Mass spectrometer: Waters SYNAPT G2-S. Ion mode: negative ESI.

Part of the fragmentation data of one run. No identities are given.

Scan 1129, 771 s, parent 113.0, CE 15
VERY STRONG (>60%) | 99.9
STRONG (25-60%) | 64.8
MEDIUM (5-25%) | 97.9 100.1 101.6

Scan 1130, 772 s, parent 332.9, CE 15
VERY STRONG (>60%) | 113.0
STRONG (25-60%) | 99.4 113.0 179.0 186.9 236.6 295.2 333.2
MEDIUM (5-25%) | 90.4 113.0 115.9 148.5 209.1 213.0 261.9 286.1

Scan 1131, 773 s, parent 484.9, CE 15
VERY STRONG (>60%) | 113.0
MEDIUM (5-25%) | 94.6 97.0 114.0 144.9 165.1 172.0 181.0 206.9 207.8 249.0 250.0 274.9 281.3 282.2 316.9 483.4
WEAK (<5%) | 324.9

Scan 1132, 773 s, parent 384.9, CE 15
VERY STRONG (>60%) | 113.0 301.0 311.2 311.6 320.1 339.2
STRONG (25-60%) | 146.1 185.0 249.0 251.0 263.2 311.1 311.2 311.3 311.3 311.5 311.6 364.9

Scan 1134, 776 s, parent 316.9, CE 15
VERY STRONG (>60%) | 93.3 144.4 157.8 163.0 291.3
STRONG (25-60%) | 88.8 110.4 113.0 114.7 124.1 128.9 143.8 188.1 188.6 191.8 230.0 232.1 256.0

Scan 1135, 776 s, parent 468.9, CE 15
VERY STRONG (>60%) | 113.0
MEDIUM (5-25%) | 65.4 75.4 144.9 175.3 176.9 178.0 206.9 249.0 252.8 266.8 335.2 344.9 401.0 404.1 425.3 427.2 469.0

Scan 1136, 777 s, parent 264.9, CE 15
VERY STRONG (>60%) | 194.7 215.0 216.8 250.2
STRONG (25-60%) | 78.6 85.6 113.0 117.1 128.4 169.1 180.7 183.1 209.1 222.2 253.1 254.1 265.1
MEDIUM (5-25%) | 73.8

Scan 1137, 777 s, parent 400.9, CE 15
VERY STRONG (>60%) | 113.0
STRONG (25-60%) | 183.0 233.2
MEDIUM (5-25%) | 85.0 113.4 127.1 136.9 138.9 139.8 148.0 156.0 167.0 181.0 245.9 251.1

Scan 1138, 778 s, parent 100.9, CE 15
VERY STRONG (>60%) | 83.9 87.2 90.6 100.9 101.1

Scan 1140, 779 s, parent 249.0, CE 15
VERY STRONG (>60%) | 52.3 53.5 55.9 62.0 87.5 103.6 112.5 130.4 140.7 170.0 207.0
STRONG (25-60%) | 65.9 67.7 100.8 110.8 139.0 177.0 189.8

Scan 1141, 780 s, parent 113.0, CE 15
VERY STRONG (>60%) | 51.3 54.4
STRONG (25-60%) | 51.3 54.7 73.9
MEDIUM (5-25%) | 88.6 109.7

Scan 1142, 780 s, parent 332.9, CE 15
VERY STRONG (>60%) | 129.0 181.7 182.1 227.1 253.0
STRONG (25-60%) | 97.0 105.5 113.0 148.0 167.0 181.0 213.0 233.8 235.5 258.1 265.1 289.1 314.8

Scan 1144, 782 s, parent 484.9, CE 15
VERY STRONG (>60%) | 113.0
MEDIUM (5-25%) | 55.2 113.3 128.0 181.0 249.0 281.2 328.1 331.3
WEAK (<5%) | 114.2 318.0

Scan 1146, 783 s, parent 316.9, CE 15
VERY STRONG (>60%) | 54.6 101.8 105.6 112.6 119.0 142.1 153.1 159.0 167.5 169.5 281.3 283.7 299.1
STRONG (25-60%) | 64.6 85.4 116.6 147.1 287.3

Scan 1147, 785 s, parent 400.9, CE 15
VERY STRONG (>60%) | 113.0
STRONG (25-60%) | 185.1 222.2
MEDIUM (5-25%) | 53.0 58.8 96.1 115.0 142.9 171.3 179.1 181.0 188.9 194.4 218.9 324.1 333.3 335.2 358.2

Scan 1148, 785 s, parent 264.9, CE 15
VERY STRONG (>60%) | 166.0 178.1 182.0 202.7
STRONG (25-60%) | 88.4 95.6 109.9 134.1 155.1 155.1 168.1 177.0 185.1 265.1

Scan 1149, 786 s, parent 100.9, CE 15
VERY STRONG (>60%) | 71.5 100.9
STRONG (25-60%) | 83.9
MEDIUM (5-25%) | 53.4

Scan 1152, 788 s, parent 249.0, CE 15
VERY STRONG (>60%) | 71.6 76.2 86.9 92.8 111.8 124.8 151.8 165.6 182.6 208.8 209.4 222.9
STRONG (25-60%) | 66.8 93.9 104.0 108.1 201.7 218.8

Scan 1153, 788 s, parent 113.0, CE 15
VERY STRONG (>60%) | 67.8 102.1 109.9
STRONG (25-60%) | 73.4 99.9

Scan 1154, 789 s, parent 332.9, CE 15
VERY STRONG (>60%) | 85.0 113.0 141.0 160.0 224.0 294.0
STRONG (25-60%) | 50.6 71.0 100.0 100.9 161.9 169.5 171.4 228.1 253.1 254.1 263.2 333.1

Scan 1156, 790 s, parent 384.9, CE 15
VERY STRONG (>60%) | 113.0 339.2
STRONG (25-60%) | 183.0
MEDIUM (5-25%) | 183.0 183.4 206.2 255.2 285.1 302.1 340.2

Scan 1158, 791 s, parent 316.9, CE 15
VERY STRONG (>60%) | 113.0 190.6 257.6 257.8
STRONG (25-60%) | 55.8 61.3 64.0 76.5 107.3 119.1 193.0 193.4 242.2 280.1 280.9 284.5 298.0 311.4

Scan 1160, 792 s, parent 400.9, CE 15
VERY STRONG (>60%) | 113.0
MEDIUM (5-25%) | 147.1 163.2 168.0 181.0 197.0
WEAK (<5%) | 110.9 113.2 197.0 220.9

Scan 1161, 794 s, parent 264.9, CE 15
VERY STRONG (>60%) | 265.1
STRONG (25-60%) | 97.0 134.5 135.0 149.0 198.1 220.9 237.9
MEDIUM (5-25%) | 52.5 67.1 89.9 95.0 164.0 171.1 182.0 199.8 242.9 255.2

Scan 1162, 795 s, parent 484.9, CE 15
VERY STRONG (>60%) | 113.0
MEDIUM (5-25%) | 181.0 195.0 281.2 417.2 438.2
WEAK (<5%) | 145.9 283.3 439.0

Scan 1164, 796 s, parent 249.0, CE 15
VERY STRONG (>60%) | 58.7 69.3 84.2 92.3 93.3 115.0 115.6 164.4 177.4 177.6 184.5 194.3 201.1 215.5 216.6 224.0 227.6 236.6

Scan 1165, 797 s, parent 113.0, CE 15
VERY STRONG (>60%) | 68.5

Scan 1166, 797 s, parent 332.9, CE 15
VERY STRONG (>60%) | 55.2 71.3 115.0 144.1 173.0 198.7 203.1 234.2 288.1 314.0 315.0 319.1
STRONG (25-60%) | 80.0 121.1 123.5 207.1 208.0 241.1

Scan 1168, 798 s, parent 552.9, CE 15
VERY STRONG (>60%) | 113.0
STRONG (25-60%) | 181.0 249.0
MEDIUM (5-25%) | 100.9 266.9 316.9
WEAK (<5%) | 114.0 144.9 316.9

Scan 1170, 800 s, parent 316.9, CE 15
VERY STRONG (>60%) | 113.0
STRONG (25-60%) | 66.0 68.2 70.9 77.0 80.2 109.2 114.3 123.0 138.4 167.2 167.9 173.7 183.6 186.0 202.5 248.7 267.8

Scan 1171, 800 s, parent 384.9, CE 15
VERY STRONG (>60%) | 113.0
MEDIUM (5-25%) | 88.0 99.0 111.0 113.3 121.0 193.0 210.8 216.1 232.1 233.2 235.0 238.1 241.0 243.6 259.2 323.1 357.1

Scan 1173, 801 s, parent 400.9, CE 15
VERY STRONG (>60%) | 113.0
MEDIUM (5-25%) | 107.4 110.0 113.2 137.0 222.5 249.0 252.1 261.9 267.0 286.0 293.7 316.2 328.1
WEAK (<5%) | 110.1 113.1 158.8 401.2

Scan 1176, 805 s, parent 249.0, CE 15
VERY STRONG (>60%) | 61.1 109.1 110.9
STRONG (25-60%) | 56.1 75.9 82.1 94.0 108.3 112.3 112.4 114.5 119.1 200.4 200.6 220.7 238.4 244.0
MEDIUM (5-25%) | 109.6

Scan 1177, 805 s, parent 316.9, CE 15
VERY STRONG (>60%) | 87.0 96.9 109.9 112.9 129.9 161.9 168.9 176.9 266.2 276.2
STRONG (25-60%) | 102.9 106.2 137.1 164.4 173.3 243.8 246.3 257.0

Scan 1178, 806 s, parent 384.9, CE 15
VERY STRONG (>60%) | 132.9 148.9 235.8 236.8 252.8 267.8 280.8
STRONG (25-60%) | 66.3 158.1 171.9 192.9 209.4 220.8 225.9 228.9 233.8 275.9 310.1

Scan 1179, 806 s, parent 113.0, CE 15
VERY STRONG (>60%) | 99.9

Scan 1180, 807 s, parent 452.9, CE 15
VERY STRONG (>60%) | 175.0
STRONG (25-60%) | 131.0 304.9
MEDIUM (5-25%) | 87.0 115.0 147.0 176.0
WEAK (<5%) | 119.0

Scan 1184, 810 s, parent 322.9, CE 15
VERY STRONG (>60%) | 171.9 183.0
STRONG (25-60%) | 87.0 131.0 147.0 175.0 248.6 280.9
MEDIUM (5-25%) | 74.9 83.7 102.9 119.1 142.9 147.8 171.9 186.9 211.6 264.1

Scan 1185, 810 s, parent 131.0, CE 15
VERY STRONG (>60%) | 57.7 97.3
STRONG (25-60%) | 52.9 52.9

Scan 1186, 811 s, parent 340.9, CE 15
VERY STRONG (>60%) | 183.0 217.0 341.2
STRONG (25-60%) | 100.9 103.0 108.0 114.9 118.9 144.9 145.9 184.0 206.9 219.8 234.8 255.8 280.8 281.0 341.2

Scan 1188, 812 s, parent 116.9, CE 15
VERY STRONG (>60%) | 99.9 116.9
STRONG (25-60%) | 100.9
MEDIUM (5-25%) | 50.0 59.1 59.4 60.5 61.1 61.7 66.3 74.3 88.3 92.5 92.7 104.1 109.2 111.6 112.5

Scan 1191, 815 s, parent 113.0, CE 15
VERY STRONG (>60%) | 99.9
STRONG (25-60%) | 108.3
MEDIUM (5-25%) | 100.1

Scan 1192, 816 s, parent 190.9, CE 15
VERY STRONG (>60%) | 72.8 127.9 132.9 146.9 150.9 157.6
STRONG (25-60%) | 66.6 77.0 80.0 116.3 132.9 146.1 147.9 148.9 157.9 162.9 162.9 191.0

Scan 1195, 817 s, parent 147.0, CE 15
VERY STRONG (>60%) | 123.0
STRONG (25-60%) | 100.0

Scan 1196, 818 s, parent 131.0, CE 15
VERY STRONG (>60%) | 78.5

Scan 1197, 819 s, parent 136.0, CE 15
VERY STRONG (>60%) | 62.2 68.9 81.0
STRONG (25-60%) | 92.7

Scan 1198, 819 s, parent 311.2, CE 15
VERY STRONG (>60%) | 311.2
STRONG (25-60%) | 183.0
MEDIUM (5-25%) | 119.0 131.0 175.0 184.0 184.3 200.9 205.0 242.5
WEAK (<5%) | 156.9 161.7 164.9 240.9 247.8 264.8 264.8 311.1

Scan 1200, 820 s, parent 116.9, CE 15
VERY STRONG (>60%) | 99.9
STRONG (25-60%) | 52.5 52.6 65.1 85.6 86.6 94.9 99.9 111.3 113.3 116.9
MEDIUM (5-25%) | 52.4 59.8 77.3 79.5 89.9 91.1 98.9

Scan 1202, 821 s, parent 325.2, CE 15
VERY STRONG (>60%) | 183.0 325.2
MEDIUM (5-25%) | 58.2 154.9 184.0 243.8 261.8 269.6
WEAK (<5%) | 91.2 168.9 170.0 184.1 185.0 192.5 195.9 207.9 283.2 309.7

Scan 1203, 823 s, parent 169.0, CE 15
VERY STRONG (>60%) | 99.9 102.4 150.9
STRONG (25-60%) | 57.4 119.0 132.9

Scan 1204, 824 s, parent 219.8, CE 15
VERY STRONG (>60%) | 117.2 156.0 205.0
STRONG (25-60%) | 84.5 98.8 129.0 136.9 139.0 148.9 155.9 166.9 171.0 177.0 187.0
MEDIUM (5-25%) | 119.9

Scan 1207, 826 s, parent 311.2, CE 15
VERY STRONG (>60%) | 183.0 311.2
MEDIUM (5-25%) | 116.9 119.1 159.9 175.0 185.0 229.3 230.8 247.2 247.8 258.8 265.8 283.0
WEAK (<5%) | 117.9 184.0 184.9 200.9

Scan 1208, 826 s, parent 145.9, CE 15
VERY STRONG (>60%) | 61.4 65.3 77.1 96.7

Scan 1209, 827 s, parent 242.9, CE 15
VERY STRONG (>60%) | 126.4 208.9 225.9
STRONG (25-60%) | 103.0 130.0 131.0 131.0 132.9 150.0 166.0 186.1 186.5 206.9 207.9 208.9 209.9 226.9 227.9

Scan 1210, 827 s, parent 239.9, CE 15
VERY STRONG (>60%) | 132.9 150.9
STRONG (25-60%) | 148.9
MEDIUM (5-25%) | 87.0 87.0 103.0 131.0 131.9 137.0 151.9 164.9 175.0 194.9 195.0 203.8 205.8 221.9 224.9

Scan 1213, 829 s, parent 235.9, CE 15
VERY STRONG (>60%) | 101.9 145.9 220.9
STRONG (25-60%) | 102.9 146.9 147.2 189.9 201.9 203.9 219.1
MEDIUM (5-25%) | 59.0 89.1 145.5 149.9 199.0 202.4 218.9 219.9

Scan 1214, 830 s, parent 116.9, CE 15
VERY STRONG (>60%) | 99.9 116.9
MEDIUM (5-25%) | 100.1 100.4 101.2 110.7

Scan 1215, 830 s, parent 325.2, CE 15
VERY STRONG (>60%) | 183.0 325.2
MEDIUM (5-25%) | 119.1 184.0
WEAK (<5%) | 92.9 149.9 170.0 185.0 225.9 257.7 307.8

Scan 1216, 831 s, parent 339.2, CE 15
VERY STRONG (>60%) | 183.0 339.2
WEAK (<5%) | 183.4 206.8 209.9 213.5 217.0 227.8 246.9 275.2 281.8 339.6

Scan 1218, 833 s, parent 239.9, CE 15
VERY STRONG (>60%) | 132.9 148.9 150.9 222.9
STRONG (25-60%) | 134.9 145.9 162.9 187.1 231.6
MEDIUM (5-25%) | 60.8 62.3 64.3 91.0 103.0 153.0 166.9 194.9 199.5

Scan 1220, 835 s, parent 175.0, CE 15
VERY STRONG (>60%) | 103.0 132.0
STRONG (25-60%) | 144.9 147.0
MEDIUM (5-25%) | 155.0

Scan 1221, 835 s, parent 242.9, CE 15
VERY STRONG (>60%) | 208.9
STRONG (25-60%) | 87.0 131.0 147.0
MEDIUM (5-25%) | 95.0 114.8 134.9 142.9 147.9 152.9 156.9 166.9 181.9 199.9 207.9 226.9 227.9 227.9

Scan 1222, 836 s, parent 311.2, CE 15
VERY STRONG (>60%) | 183.0 311.2
MEDIUM (5-25%) | 131.0 148.0 159.9 184.0 247.8
WEAK (<5%) | 103.0 147.0 150.9 153.4 175.0 177.9 197.0 198.0

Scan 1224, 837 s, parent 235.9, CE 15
VERY STRONG (>60%) | 101.9 102.9
STRONG (25-60%) | 57.9 91.1 104.1 120.2 138.7 145.9 151.9 154.1 160.9 161.9 165.4 166.4 213.6
MEDIUM (5-25%) | 93.4 140.1 170.9

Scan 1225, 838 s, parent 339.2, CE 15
VERY STRONG (>60%) | 183.0 339.2
MEDIUM (5-25%) | 149.9 157.9 184.0 185.0 199.0 226.9
WEAK (<5%) | 113.9 183.4 200.9 205.0 228.9 246.9 294.8 297.2 303.8 317.8

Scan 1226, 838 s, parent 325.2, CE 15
VERY STRONG (>60%) | 183.0 325.2
MEDIUM (5-25%) | 197.0
WEAK (<5%) | 119.1 149.9 183.1 185.0

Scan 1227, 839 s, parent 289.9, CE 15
VERY STRONG (>60%) | 207.9 225.9 227.8 227.9 244.9
STRONG (25-60%) | 160.9 166.9 208.5 208.9 209.9 226.9 227.9 229.9 274.9 276.4
MEDIUM (5-25%) | 154.1 226.5 229.9

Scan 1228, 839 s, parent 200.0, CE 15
VERY STRONG (>60%) | 119.1
STRONG (25-60%) | 122.0 133.0 165.9 166.9
MEDIUM (5-25%) | 58.5 95.0 118.9 120.1 121.0 157.9

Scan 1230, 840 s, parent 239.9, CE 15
VERY STRONG (>60%) | 132.9 148.9
STRONG (25-60%) | 149.9 150.9 150.9 162.9 168.9 207.9 222.9
MEDIUM (5-25%) | 102.3 116.1 138.9 175.0 189.5 203.8 205.9 223.3 232.5

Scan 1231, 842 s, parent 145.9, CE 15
VERY STRONG (>60%) | 52.2 110.3

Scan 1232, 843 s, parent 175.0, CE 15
VERY STRONG (>60%) | 70.1 131.0
STRONG (25-60%) | 59.0 97.0 103.0 161.3

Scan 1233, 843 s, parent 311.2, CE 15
VERY STRONG (>60%) | 183.0 311.2
MEDIUM (5-25%) | 119.1 175.0 184.0 206.9 247.8
WEAK (<5%) | 87.0 103.0 131.0 147.0 197.0 200.8 247.2 248.8 311.4

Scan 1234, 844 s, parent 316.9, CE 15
VERY STRONG (>60%) | 113.0 226.9 228.9
STRONG (25-60%) | 129.9 195.4 208.9 227.9 254.8 272.9 274.9
MEDIUM (5-25%) | 169.0 169.9 210.9 227.1 227.9 230.9 271.9 298.8

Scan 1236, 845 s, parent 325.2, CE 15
VERY STRONG (>60%) | 325.2
STRONG (25-60%) | 183.0
MEDIUM (5-25%) | 119.1 184.0 197.0
WEAK (<5%) | 131.9 149.9 170.0 175.0 184.0 194.0
